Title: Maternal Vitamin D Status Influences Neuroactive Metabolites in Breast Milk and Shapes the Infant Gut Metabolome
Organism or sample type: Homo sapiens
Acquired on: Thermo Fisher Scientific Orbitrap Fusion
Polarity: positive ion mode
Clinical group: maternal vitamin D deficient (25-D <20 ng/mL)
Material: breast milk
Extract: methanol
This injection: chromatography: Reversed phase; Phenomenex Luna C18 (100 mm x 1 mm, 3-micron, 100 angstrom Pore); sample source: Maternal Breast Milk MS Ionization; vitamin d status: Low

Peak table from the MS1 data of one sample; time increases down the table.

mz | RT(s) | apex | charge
484.1420 | 103 | 4.6e4 | -
325.0984 | 103 | 1.9e4 | -
476.1604 | 103 | 1.6e4 | -
425.0687 | 103 | 1.5e4 | -
142.0264 | 103 | 1.3e4 | -
198.0526 | 103 | 1.2e4 | -
216.0631 | 104 | 7.5e4 | -
475.1764 | 104 | 3.3e4 | -
176.1030 | 104 | 2.3e4 | -
456.1820 | 104 | 2.2e4 | -
343.1069 | 104 | 2.1e4 | -
519.3714 | 104 | 1.4e4 | -
526.1889 | 104 | 1.0e5 | -
102.0550 | 104 | 7.7e4 | -
160.1332 | 104 | 5.3e4 | -
159.0765 | 104 | 2.0e4 | -
468.1376 | 105 | 1.2e5 | 1
558.1785 | 105 | 4.7e4 | -
474.1925 | 105 | 3.7e4 | -
367.1395 | 105 | 2.4e4 | -
150.0647 | 105 | 2.2e4 | -
404.1760 | 105 | 2.1e4 | -
369.5854 | 105 | 1.7e4 | -
488.1602 | 105 | 1.6e4 | -
371.2640 | 105 | 1.6e4 | -
371.2877 | 105 | 1.4e4 | -
441.1758 | 105 | 1.2e4 | -
450.1272 | 106 | 2.0e4 | -
126.0220 | 107 | 7.1e4 | -
133.0801 | 107 | 4.4e4 | -
430.1550 | 107 | 2.3e4 | -
527.1923 | 107 | 2.0e4 | -
244.0928 | 107 | 6.2e4 | 1
343.1330 | 107 | 6.0e4 | -
325.1217 | 107 | 4.8e4 | -
246.1084 | 107 | 2.6e4 | -
163.0633 | 107 | 2.5e4 | -
185.0703 | 107 | 2.4e4 | -
258.1167 | 107 | 2.2e4 | -
124.9998 | 107 | 2.1e4 | -
358.1344 | 107 | 1.8e4 | -
173.5448 | 107 | 1.6e4 | -
181.0707 | 108 | 9.8e4 | -
649.2173 | 108 | 9.2e4 | -
518.3681 | 108 | 3.9e4 | -
112.0506 | 108 | 3.0e4 | -
474.1811 | 109 | 2.7e4 | -
253.0706 | 109 | 1.3e4 | -
586.2080 | 109 | 4.1e4 | -
411.1606 | 109 | 2.1e4 | -
148.0568 | 109 | 1.2e4 | -
259.1070 | 110 | 2.1e4 | -
325.1237 | 110 | 9.4e4 | -
109.0285 | 110 | 7.2e4 | -
374.1290 | 110 | 6.1e4 | -
128.0424 | 110 | 5.6e4 | -
115.0390 | 110 | 4.5e4 | -
264.1189 | 110 | 3.9e4 | -
446.1863 | 110 | 3.4e4 | -
346.1310 | 110 | 3.2e4 | -
356.1187 | 110 | 1.9e4 | -
385.1532 | 110 | 1.7e4 | -
401.1761 | 110 | 1.3e4 | -
192.1594 | 110 | 1.2e4 | -
371.3289 | 111 | 1.0e5 | -
416.2124 | 111 | 3.1e4 | -
487.1652 | 112 | 7.6e4 | 1
103.0391 | 112 | 4.1e4 | -
184.0690 | 112 | 2.7e4 | -
171.3086 | 113 | 7.1e4 | -
258.1184 | 113 | 3.1e4 | -
400.1448 | 113 | 1.2e4 | -
371.3317 | 113 | 8.9e4 | -
384.1498 | 113 | 8.4e4 | -
458.1863 | 113 | 6.4e4 | -
171.3111 | 113 | 5.7e4 | -
323.0973 | 113 | 2.8e4 | -
371.3379 | 113 | 2.4e4 | -
369.1027 | 113 | 2.4e4 | -
305.0866 | 113 | 2.2e4 | -
428.1757 | 113 | 1.9e4 | -
258.0991 | 113 | 1.3e4 | -
163.0661 | 113 | 1.3e4 | -
203.5633 | 113 | 1.2e4 | -
403.1555 | 114 | 8.8e4 | 1
241.0706 | 114 | 4.9e4 | -
184.0785 | 114 | 3.8e4 | -
163.0568 | 114 | 2.5e4 | -
179.0550 | 114 | 2.0e4 | -
113.0234 | 114 | 2.0e4 | -
163.0544 | 114 | 1.4e4 | -
117.0546 | 115 | 2.3e4 | -
287.0761 | 115 | 1.4e4 | -
647.2024 | 115 | 1.2e4 | -
328.1204 | 115 | 2.7e4 | -
382.1340 | 115 | 1.5e4 | -
417.1712 | 115 | 1.2e4 | -
165.0643 | 116 | 3.8e4 | -
341.1078 | 116 | 2.9e4 | -
184.0808 | 116 | 1.4e4 | -
